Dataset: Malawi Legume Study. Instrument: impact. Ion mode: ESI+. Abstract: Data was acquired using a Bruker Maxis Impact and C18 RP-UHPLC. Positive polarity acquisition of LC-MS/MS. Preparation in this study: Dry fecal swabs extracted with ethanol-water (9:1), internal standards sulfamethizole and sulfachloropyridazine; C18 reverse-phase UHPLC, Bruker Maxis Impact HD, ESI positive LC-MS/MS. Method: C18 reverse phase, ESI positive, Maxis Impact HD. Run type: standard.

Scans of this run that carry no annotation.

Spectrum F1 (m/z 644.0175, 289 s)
118.0839:3137
195.0905:2646
301.0583:4117
325.9141:2941
334.0835:3137
336.0775:2745
336.1200:5391
337.0983:3430
459.9859:3824
465.4840:2745
530.9707:4117
563.6335:2745
582.0316:3333
602.0225:8526
605.4672:3628
641.0031:9999
641.9703:3137
642.2437:2745

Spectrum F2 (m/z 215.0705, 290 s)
103.0050:714
154.0663:663
155.0769:1352
168.0831:995
169.0759:638
184.1125:8647
185.1244:1046
185.9279:944
189.9903:918
190.0453:740
196.1087:1301
199.0525:816
199.1378:765
203.7628:663
204.0647:1990
206.0669:2270
212.1071:5356
215.0711:9999

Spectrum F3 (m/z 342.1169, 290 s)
163.0748:1047
184.1127:1216
212.1056:1456
268.0972:9999
269.0992:2418
280.0636:962
288.0903:1244
292.0904:820
294.9578:763
298.0724:990
314.0827:1316
316.0896:2829
317.0894:1387
328.1016:2517
333.1134:4753
334.0956:4087
340.1147:749
342.1165:9799

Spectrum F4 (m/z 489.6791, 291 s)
184.1120:1223
212.1069:1094
268.0968:5585
269.1000:1032
280.0651:410
298.0751:1185
314.0870:1055
316.0862:2237
317.0894:392
319.0976:645
328.1020:2455
333.1136:2125
334.0968:2234
335.1014:329
342.1178:5927
343.1211:720
388.1063:723
489.6794:9999

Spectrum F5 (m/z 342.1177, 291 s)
184.1124:2512
212.1080:2754
268.0965:9999
269.0975:1402
270.0780:498
280.0656:458
286.1150:520
288.0948:594
298.0752:1278
314.0873:2403
316.0861:3535
319.0994:503
327.0849:526
328.1032:2778
333.1129:3647
334.0960:4570
335.1015:441
342.1205:9750

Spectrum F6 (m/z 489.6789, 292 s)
184.1123:624
212.1072:586
268.0973:4416
269.0998:702
280.0646:302
298.0756:795
314.0869:762
316.0856:1505
319.0984:555
328.1017:2075
329.1036:227
333.1130:1811
334.0967:1753
335.1018:305
342.1180:5693
343.1198:604
388.1069:627
489.6794:9999

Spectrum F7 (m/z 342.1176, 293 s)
163.0721:804
184.1132:2467
212.1103:2252
268.0973:8095
269.0999:2239
270.1066:590
280.0616:751
296.1747:617
298.0723:1474
314.0857:3203
316.0816:1957
328.1035:1930
333.0831:885
333.1131:2654
333.2991:724
333.8558:617
334.0960:4409
342.1190:9999

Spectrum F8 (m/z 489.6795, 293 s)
184.1113:957
212.1066:846
268.0970:4016
269.1005:916
280.0653:305
298.0742:915
314.0875:771
316.0859:1356
319.0972:565
328.1024:1778
329.1053:278
333.1150:1965
334.0958:1726
342.1179:5912
343.1193:826
388.1059:598
487.0585:441
489.6800:9999

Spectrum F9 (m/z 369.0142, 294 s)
150.1218:2614
165.1619:2461
184.0729:2384
228.9079:2307
246.9665:1999
247.9350:9999
251.9492:2153
257.1933:2384
311.0885:2076
328.0288:2153
336.1098:2153
337.9959:3154
340.2160:2076
348.0015:4846
348.6676:3000
348.7201:2307
357.9886:2461
358.0142:2230

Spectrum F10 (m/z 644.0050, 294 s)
300.0816:519
314.1438:519
315.1348:445
317.0673:445
333.1224:538
336.0764:445
336.1199:9999
342.1174:612
347.2052:538
535.0007:482
580.1225:557
588.0735:630
590.9846:501
602.0173:2412
614.7714:594
622.0202:649
626.3342:519
640.9933:928

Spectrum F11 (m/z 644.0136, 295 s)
111.0937:809
187.9579:925
254.9332:867
302.0968:867
316.0824:867
327.0105:809
336.1201:5810
404.7070:1098
429.2632:925
452.0655:954
455.9811:1300
582.0081:896
583.9542:1011
597.9429:954
602.0265:838
603.4661:867
610.1707:867
644.0171:9999

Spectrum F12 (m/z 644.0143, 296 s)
270.1595:803
285.1304:676
336.1229:5663
337.1280:909
337.2411:719
371.2783:676
411.7919:846
415.1242:803
453.2152:994
488.6927:761
589.2324:655
602.0265:2008
603.0009:803
638.0475:676
640.0789:676
640.2877:1015
641.0058:1797
644.0126:9999

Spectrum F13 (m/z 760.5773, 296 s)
125.0014:862
140.0742:521
184.0712:9999
185.0676:541
231.0827:521
288.1535:561
300.9243:561
346.3625:561
458.2041:541
492.1709:581
511.7076:541
557.0226:541
557.4462:681
563.9966:561
705.9603:541
734.1170:581
758.5742:1283
760.5755:4328

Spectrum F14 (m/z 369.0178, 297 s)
165.0005:3967
167.0893:5239
182.9707:4126
202.1743:5239
205.2097:5873
210.9334:4443
229.9222:9999
234.1374:5873
244.9661:5239
251.9209:3808
267.9786:4602
270.9338:4284
303.3792:6191
328.6548:4602
341.1674:4126
342.9420:6030
348.9944:3967
355.3121:6508

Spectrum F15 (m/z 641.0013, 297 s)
129.1026:2301
147.9517:2539
170.0577:2301
179.0145:2619
202.9077:2459
203.1219:2301
218.1547:2539
254.8893:3254
268.9147:2539
356.0206:2619
362.9557:2301
457.9882:3889
480.0213:2459
568.5423:2539
595.1945:2459
597.2960:2539
614.3623:2937
641.0084:9999

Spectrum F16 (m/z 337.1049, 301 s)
120.9944:135
127.0480:90
176.8266:149
213.1212:117
229.0452:99
262.1778:135
265.1295:90
275.1165:117
285.9877:212
290.1830:90
294.2027:95
296.9217:144
308.0820:104
309.0951:90
316.2516:108
321.2338:108
335.2621:117
337.1056:9999

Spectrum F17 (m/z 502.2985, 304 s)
109.1011:964
119.0916:2047
125.0159:610
145.1088:689
156.9824:728
164.0156:669
172.9430:630
203.1883:649
230.0726:610
246.9181:630
361.2292:866
361.2746:9999
362.2766:1969
363.2917:1516
390.0226:630
437.0148:669
500.2896:925
502.2956:1417

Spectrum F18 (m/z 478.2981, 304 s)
102.0491:486
112.1188:525
121.1043:642
135.1132:486
139.0786:545
149.1183:662
184.9426:681
232.8082:720
234.9948:525
308.2846:1089
327.8203:798
337.2748:2705
338.2793:1284
339.2207:603
339.2914:9999
340.2524:817
416.0026:584
436.7625:642

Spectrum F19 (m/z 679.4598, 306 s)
193.9633:900
210.9461:967
222.1169:1067
337.2182:933
365.1284:1367
371.2634:900
373.2725:967
425.2157:1067
443.2732:1000
447.7819:933
522.0078:1333
547.7808:967
552.4344:1166
612.6855:1333
622.0410:933
630.8993:1000
656.0531:1000
679.4589:9999

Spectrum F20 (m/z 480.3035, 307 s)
79.0523:594
83.0854:612
140.9961:540
180.9563:504
198.0599:504
225.1375:666
237.0809:558
237.9899:594
337.2758:3496
338.2761:1153
339.2189:576
339.2875:9999
340.2939:2126
352.2263:594
385.1293:522
413.2426:649
425.8880:558
463.7520:540

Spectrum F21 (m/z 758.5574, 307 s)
86.0939:303
124.9990:617
141.0018:314
162.9534:460
184.0722:9999
185.0787:505
227.0393:292
241.8574:303
264.2652:326
295.0630:348
337.1041:471
478.3187:314
586.2620:381
608.2330:326
618.9103:303
707.3872:381
721.9218:348
756.5353:460

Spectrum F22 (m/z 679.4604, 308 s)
156.0800:217
175.1417:146
204.8842:135
309.9483:152
331.9757:173
372.2554:206
380.2688:162
439.8899:189
454.9450:200
464.1079:319
557.3454:195
573.3540:157
593.2603:173
621.4161:244
644.4244:195
646.4324:217
656.0419:146
679.4609:9999

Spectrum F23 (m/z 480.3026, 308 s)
93.0686:983
105.0474:690
115.0763:460
121.1040:460
139.1046:627
266.2438:565
309.2592:586
337.2772:3452
338.2800:690
339.2898:9999
340.2926:4936
341.2947:1171
348.1817:795
352.8494:669
387.2399:481
429.0337:857
435.7530:523
465.0371:565

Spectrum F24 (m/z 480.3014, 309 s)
83.0870:439
149.1354:455
174.0420:424
293.0548:455
308.2927:424
322.1141:549
335.9333:439
337.2706:2417
338.2795:1915
339.2884:9999
340.2560:502
340.2981:2668
341.2929:659
372.2556:628
413.9914:455
416.9961:502
423.1804:612
480.2946:659

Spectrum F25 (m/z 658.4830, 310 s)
115.0740:767
117.0919:9999
120.0842:1209
175.1308:5302
209.1171:1209
233.1732:2512
291.2162:2023
324.1534:930
325.1679:884
349.2411:1232
401.7242:790
407.3051:790
465.3406:1000
598.0088:744
607.2025:861
632.8803:767
640.9962:953
656.6213:861

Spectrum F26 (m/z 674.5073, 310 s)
123.0681:1484
192.8955:2323
219.1225:1612
277.9557:2129
314.0639:1548
340.2160:1806
363.2805:1548
365.1380:1612
369.2710:2517
406.6897:1742
517.4208:1871
526.9482:1612
531.2999:2517
586.9744:1548
610.9103:1742
652.8895:1806
654.0557:1548
674.5122:9999

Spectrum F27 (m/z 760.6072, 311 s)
151.8137:330
174.9994:321
184.0727:9999
185.0787:330
199.0609:293
210.1614:302
214.0850:595
221.2306:312
371.7740:321
387.7084:321
478.3139:302
494.3242:302
520.5192:283
540.0042:368
667.0374:330
700.5599:283
757.5570:425
758.5648:548

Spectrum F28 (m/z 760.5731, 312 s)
104.0945:384
125.0005:337
184.0089:337
184.0737:9999
185.0778:536
280.9931:361
313.9898:454
360.1478:384
391.9914:326
438.9718:349
446.7755:326
449.9846:326
457.4742:337
713.3784:314
749.4111:419
758.4844:489
758.5690:698
760.5818:3305

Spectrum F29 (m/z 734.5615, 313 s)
86.0969:828
129.1011:282
184.0737:9999
185.0765:721
334.7941:341
371.2681:438
424.8012:399
501.0436:341
522.2880:360
591.5306:448
615.9784:351
620.6185:312
644.0203:604
730.0226:282
731.6416:321
732.5035:419
732.5571:1460
734.5664:5956

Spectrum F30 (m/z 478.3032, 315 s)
95.0878:454
123.1162:470
135.1163:972
137.1333:407
141.1277:564
174.1520:407
217.0804:423
265.2535:627
320.0375:627
323.0435:470
337.2734:1348
338.2376:517
338.2711:768
339.2926:9999
340.2927:1442
341.2995:659
422.0959:439
457.7223:502

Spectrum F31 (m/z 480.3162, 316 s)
112.0299:383
121.1056:511
132.1044:395
181.1134:325
184.1630:383
191.0162:325
223.0344:314
337.2037:430
337.2751:2695
338.2802:441
339.2875:9999
339.8317:325
340.2934:3078
344.9050:325
435.7284:464
441.0910:523
477.2935:360
480.3094:372

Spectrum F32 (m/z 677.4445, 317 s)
118.0860:928
161.9607:754
167.0620:782
309.8021:1044
311.2610:754
317.0691:782
336.1273:754
362.2654:1246
365.1306:1072
370.0719:840
372.2882:928
384.1709:956
450.4520:898
475.1248:1276
485.2336:754
493.1518:928
560.0366:1044
677.4438:9999

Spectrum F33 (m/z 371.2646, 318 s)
86.0973:4492
142.9810:6519
194.9756:4782
218.0224:5361
247.9302:9999
268.2613:8405
279.9990:4346
282.0992:4203
289.9473:5796
290.9953:5071
307.9496:5796
308.0001:5071
318.3176:4492
319.0062:6811
349.0183:6811
358.0070:8113
358.9997:4203
360.0199:7390

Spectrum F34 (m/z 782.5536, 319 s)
86.0974:1992
98.9852:587
120.0841:545
125.0019:1531
180.9263:587
184.0734:9999
292.9400:839
361.2727:545
387.4527:545
477.2877:545
478.3299:839
491.2605:922
597.9645:608
708.2829:587
710.9906:713
735.3662:671
740.0188:818
742.8478:545

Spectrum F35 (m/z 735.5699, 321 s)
86.0969:338
184.0741:9999
185.0767:691
222.1475:253
246.0603:215
369.0192:223
371.2651:492
405.4903:246
421.0181:223
473.9025:230
622.0408:323
653.3427:276
732.5479:1521
732.6162:307
733.1700:284
733.5335:407
733.5938:323
735.5700:2942

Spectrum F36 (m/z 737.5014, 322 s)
117.9962:314
124.9980:449
184.0342:305
184.0738:9999
185.0765:857
186.0801:280
423.7802:288
431.7684:280
481.0570:365
504.7090:297
555.4956:280
622.0343:373
683.2141:322
734.4852:585
734.5716:3977
735.5262:331
735.5800:1467
737.5026:2425

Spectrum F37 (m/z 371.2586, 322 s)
117.0979:5844
218.9798:5844
233.1734:5078
243.2003:4921
247.9336:9999
258.0408:5385
297.9816:5385
311.9331:5537
326.1560:5229
331.9671:6616
338.7332:7074
340.7020:4921
348.0005:7538
348.9992:8153
358.0034:9228
369.2730:6767
369.3022:5844
371.2603:8612

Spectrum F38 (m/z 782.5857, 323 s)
86.0966:1235
124.9967:494
184.0731:9999
198.9704:555
269.1165:699
327.9540:597
331.0485:494
461.7476:555
463.2886:576
600.5008:597
604.8906:597
666.4962:1049
693.0197:535
707.7926:514
748.5996:699
764.2138:535
779.1193:803
780.0220:555

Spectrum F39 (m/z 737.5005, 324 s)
125.0007:679
184.0737:8964
184.1271:305
185.0745:763
214.0860:267
292.8263:236
315.0828:252
353.0905:359
383.6618:282
424.7908:343
446.7025:351
578.5040:252
644.0076:633
733.5424:267
733.6669:244
734.5667:3967
735.5726:2990
737.5062:9999

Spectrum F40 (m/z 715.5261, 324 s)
86.0964:805
98.9865:1065
117.0907:805
125.1307:727
175.1143:753
175.1345:1065
184.0727:9999
186.0892:935
233.1803:2441
280.2832:883
326.9901:883
349.2814:1481
440.9920:805
610.1370:831
622.0221:883
623.7515:779
636.2477:831
707.8824:805

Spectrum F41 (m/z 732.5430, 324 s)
86.0978:508
175.1335:371
184.0743:9999
185.0785:657
186.0727:413
321.1649:360
323.0063:328
327.1552:307
339.2442:339
340.2828:339
360.3813:307
386.0361:328
418.1346:318
527.1281:360
592.3580:328
623.0262:381
687.3523:402
732.5452:805

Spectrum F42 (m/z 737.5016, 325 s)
98.9867:197
124.9969:272
184.0734:5239
185.0781:399
186.0759:385
397.2244:160
408.2534:188
455.7749:202
464.2456:164
644.0095:160
663.5165:235
687.9938:160
733.5476:343
734.5712:2778
734.6463:178
734.8005:272
735.5795:1590
737.5043:9999

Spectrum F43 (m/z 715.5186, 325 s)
115.0771:1787
117.0890:3230
173.0143:878
175.1359:3730
184.0735:9999
233.1762:3322
381.0191:846
408.2711:1066
482.6627:1003
510.6216:909
575.6721:846
577.5034:972
577.5452:1911
578.5188:1222
611.3801:972
623.0341:1411
703.5462:1003
715.5215:1285

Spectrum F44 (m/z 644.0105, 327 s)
227.9345:892
233.1792:923
281.0475:1446
316.9558:954
393.9553:984
411.4186:1230
432.9183:1230
492.6651:1384
510.7474:1138
540.7385:862
556.0972:1046
564.5079:831
599.1625:1138
619.3471:892
641.0010:1723
641.5112:862
642.3013:1077
644.0074:9999

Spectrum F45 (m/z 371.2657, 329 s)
133.0273:1522
149.0674:1739
198.9605:2827
206.9685:1631
228.7756:1576
243.9426:2065
245.1368:1848
247.9351:1359
307.6985:1793
307.9955:1359
347.9838:1739
349.0050:3479
350.0047:1684
357.0734:1793
358.0109:2282
359.9145:2065
362.2177:1631
371.2666:9999

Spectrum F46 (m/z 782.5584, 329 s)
124.9993:1300
157.0655:364
167.1180:377
176.9945:351
184.0737:9999
185.0746:949
385.2664:364
386.8924:455
443.8177:429
512.2275:390
552.7071:416
555.1225:364
680.8214:468
743.6088:429
764.3961:364
778.5618:351
780.0229:442
782.5689:4343

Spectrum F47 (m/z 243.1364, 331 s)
123.0827:1225
159.9498:1142
178.0069:585
184.8840:585
197.1124:613
202.0087:613
204.8837:585
204.9328:585
218.0901:752
241.0641:557
243.1324:9999

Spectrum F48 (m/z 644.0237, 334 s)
101.0616:6470
154.9996:5489
169.1296:6075
186.1225:7253
220.9140:5097
317.0549:5686
332.0163:4902
337.1131:6470
371.2365:6470
380.2689:5880
559.9990:6275
582.3439:5097
595.5789:6470
600.9721:6275
602.0155:9999
603.4867:6470
610.4729:5294
614.4526:6275

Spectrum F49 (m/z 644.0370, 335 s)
101.0628:5600
109.0297:5799
136.0749:9999
159.0726:5198
184.0676:6400
207.0069:5000
261.9281:6400
420.9244:5000
502.2723:5600
503.7607:7000
551.4600:6201
579.1071:7398
581.5924:5198
587.1115:5000
604.0111:5600
641.3243:8798
641.5004:7800
641.9800:6598

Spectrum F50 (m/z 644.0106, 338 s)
173.0282:659
200.0046:894
234.9532:682
285.0369:894
318.0696:565
331.9648:941
337.1100:612
367.9989:541
473.0402:541
491.0268:612
545.3560:612
562.0464:635
579.2050:682
602.0179:1553
639.9232:941
640.8141:565
641.5070:988
644.0104:9999

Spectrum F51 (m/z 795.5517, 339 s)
149.0160:806
168.9144:776
184.0741:7133
199.0706:895
235.7499:1402
244.9648:1045
264.9123:806
332.1522:895
339.2783:1402
402.2337:1791
477.8287:806
539.3643:806
566.8102:776
725.7061:895
775.9705:1224
792.5866:955
793.4817:865
795.5472:9999

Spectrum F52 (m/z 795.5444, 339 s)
132.9681:469
163.0183:424
184.0736:3403
185.0787:802
305.0730:454
435.7557:469
533.1272:499
583.1732:484
586.9291:635
653.5543:726
655.1397:484
723.0583:545
724.4638:590
749.4667:575
755.0669:666
791.5735:651
792.5854:847
795.5411:9999

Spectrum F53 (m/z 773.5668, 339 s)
117.0905:2048
175.1342:1482
183.9970:916
184.0750:9999
185.0850:1024
185.1322:835
233.1754:1132
372.8718:809
385.2768:1078
424.2718:916
442.2115:809
456.2435:970
465.3475:1051
565.6644:944
747.3877:862
770.5917:2372
771.5464:1051
771.6091:2048

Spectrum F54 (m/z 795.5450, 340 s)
82.0735:245
125.0027:346
172.1119:245
184.0737:2697
401.2223:245
415.9714:418
505.7030:253
542.5085:353
551.3407:238
651.5461:289
653.5370:274
719.4902:281
752.0667:260
763.8349:245
776.0330:238
792.5940:721
793.5887:339
795.5477:9999

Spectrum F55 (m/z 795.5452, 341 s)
184.0744:2384
214.0825:224
233.1790:180
240.9755:186
408.7759:213
413.2326:208
445.0573:175
474.5365:197
487.5709:219
577.2558:186
637.5307:180
653.5724:334
666.5074:219
684.1218:180
741.0177:224
792.5990:301
793.5710:306
795.5433:9999

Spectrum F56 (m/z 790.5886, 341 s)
86.0999:1063
129.0720:1031
175.1402:1750
184.0098:1000
184.0741:9999
214.0842:1781
215.0876:1188
320.9866:1031
371.2802:1031
462.2435:1000
480.3287:1000
521.2934:1000
533.1182:1094
647.3033:1250
786.6017:1781
787.0530:1000
787.5256:2624
790.5912:2438

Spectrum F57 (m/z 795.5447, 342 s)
104.1023:207
181.1014:207
184.0728:2289
185.0769:201
228.1706:195
353.3064:207
400.7397:238
563.1261:238
568.5733:201
609.6836:201
653.5511:214
734.0641:220
791.5858:201
792.5970:1019
793.4173:281
793.5135:201
793.6061:323
795.5439:9999

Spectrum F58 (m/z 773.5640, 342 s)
117.0898:3476
145.0826:1046
175.1359:2492
184.0735:9999
186.0792:1446
215.0854:1323
349.2553:1108
387.2900:1108
392.2968:1108
582.1154:1384
628.5310:1293
701.1440:1415
708.0634:1138
749.0612:1108
769.6202:1169
770.5614:1969
770.6049:2215
771.6167:1507

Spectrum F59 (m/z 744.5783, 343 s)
87.0425:430
124.9963:443
127.1142:403
184.0735:9999
256.9859:417
372.7480:403
372.7911:699
490.8426:403
601.5059:551
601.5306:685
603.5417:1909
604.5193:618
604.5545:1008
605.5402:403
657.1738:417
711.4235:471
742.5816:914
744.5885:4743

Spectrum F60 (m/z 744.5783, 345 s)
95.0874:545
123.1184:511
124.9986:511
184.0730:9999
185.0728:1005
211.9888:545
306.9430:426
308.2900:698
331.2173:715
355.0382:460
447.7482:596
483.9325:426
585.5334:443
599.5330:511
602.5410:715
603.5383:3117
604.5378:1227
653.0176:613

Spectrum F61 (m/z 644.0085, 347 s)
263.0097:453
317.0727:1019
320.8171:472
348.7419:547
380.2456:717
407.3884:604
414.2026:604
428.1173:585
438.9318:453
447.7862:453
500.2644:566
577.2991:490
602.0229:604
640.8051:528
641.0037:1113
641.5495:925
642.0016:1132
644.0095:9999

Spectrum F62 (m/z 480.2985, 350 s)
83.0867:652
135.1197:710
208.0713:460
222.1897:576
265.9141:518
308.2948:806
322.2254:959
337.1046:499
337.2087:748
339.2882:9999
340.2920:2303
371.2684:1247
397.0398:595
401.7455:499
449.5501:710
470.5437:518
471.8041:518
477.3616:729

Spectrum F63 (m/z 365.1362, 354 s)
123.0475:1024
124.9973:390
141.0644:415
163.0806:805
171.0618:756
184.0704:732
188.0066:585
189.0954:415
226.0904:683
278.9692:536
321.2238:488
331.9120:488
337.2080:659
339.2439:561
343.8680:585
349.0273:415
355.7729:415
365.1359:9999

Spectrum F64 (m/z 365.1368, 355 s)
118.9177:608
121.1133:450
125.0013:662
182.0634:503
184.0742:529
192.8741:555
215.0689:423
215.1275:582
252.1605:503
264.2605:1031
281.1949:846
297.9444:555
298.0308:793
331.0218:793
334.2108:741
363.1884:793
365.1377:9999

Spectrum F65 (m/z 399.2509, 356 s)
86.0954:1795
92.9418:1083
101.0977:2942
133.9724:3901
143.0128:1177
184.0714:1177
199.0734:3252
299.1613:9999
321.2141:2446
321.2448:1207
324.9853:1238
329.2000:1455
339.2167:1703
346.9919:1177
357.0128:1362
357.2321:2756
367.0112:1207
399.2517:4365

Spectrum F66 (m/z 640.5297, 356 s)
139.0800:817
199.0728:1335
242.2844:1553
299.1273:1063
299.1597:2125
337.2076:735
342.0588:872
371.1682:709
399.2500:9999
400.2552:2315
401.2544:1499
436.2895:926
457.3104:735
478.0750:790
498.1959:872
514.3715:845
593.7804:790
638.9082:981

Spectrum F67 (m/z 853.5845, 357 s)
179.0182:365
184.0721:281
233.0431:260
339.1539:281
366.1612:333
454.2281:406
531.2660:271
594.2599:312
627.0353:354
631.7407:281
638.8826:292
664.5338:271
733.0069:292
807.5472:312
815.7413:344
821.9735:375
850.0458:323
853.5857:9999

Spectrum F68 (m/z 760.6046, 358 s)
86.0986:187
125.0006:510
166.0614:102
184.0736:9999
185.0752:705
757.5543:113
758.5749:225

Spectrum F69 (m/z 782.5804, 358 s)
86.0995:189
125.0002:367
184.0740:9999
185.0753:596
313.9914:206
349.1948:189
478.3285:218
478.7299:189
479.2041:200
577.5314:189
580.7684:235
639.5427:206
723.4962:298
778.5734:206
779.4833:269
779.5792:229
780.5561:235
782.5728:3518

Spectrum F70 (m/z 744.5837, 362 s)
135.1180:272
150.1389:263
154.9388:246
184.0741:9999
185.0785:382
198.9694:263
208.2046:229
213.9045:356
244.1362:263
366.9962:314
386.7699:246
484.9688:238
547.9829:297
602.5189:331
603.5239:1969
604.5400:696
605.5383:289
744.5925:3208

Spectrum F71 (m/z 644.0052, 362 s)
268.9174:1122
308.9037:1190
342.1364:1055
358.8687:1088
364.2287:748
417.0928:782
461.0629:748
462.9664:952
470.2821:782
504.3560:884
508.1766:816
514.2666:748
517.1586:1088
580.3082:986
599.2856:850
634.2737:918
642.4119:884
644.0137:9999

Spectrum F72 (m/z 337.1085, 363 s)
125.0187:139
202.1209:170
225.0919:178
233.0768:170
253.1751:147
271.8534:178
275.1203:201
287.1617:155
293.0589:131
297.1295:162
310.9237:155
329.0183:193
335.1963:201
335.2728:147
337.1051:9999

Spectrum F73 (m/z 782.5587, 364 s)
86.0973:376
125.0016:1044
184.0215:153
184.0737:9999
185.0768:552
339.2924:148
371.2395:139
392.2982:158
427.1624:162
479.8070:158
496.3494:134
578.5289:204
599.5080:204
622.0264:167
652.4355:139
723.5002:348
746.7673:139
758.5513:144

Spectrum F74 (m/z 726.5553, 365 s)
86.0991:2717
109.1041:1374
146.9871:3516
184.0712:6266
330.2863:2173
339.2928:1310
361.2823:4090
364.2573:1566
462.3431:1438
520.5244:1310
542.4904:6391
583.5128:1662
585.5233:3900
586.5367:2525
666.4866:5656
723.0583:1822
724.5151:3867
726.5582:9999
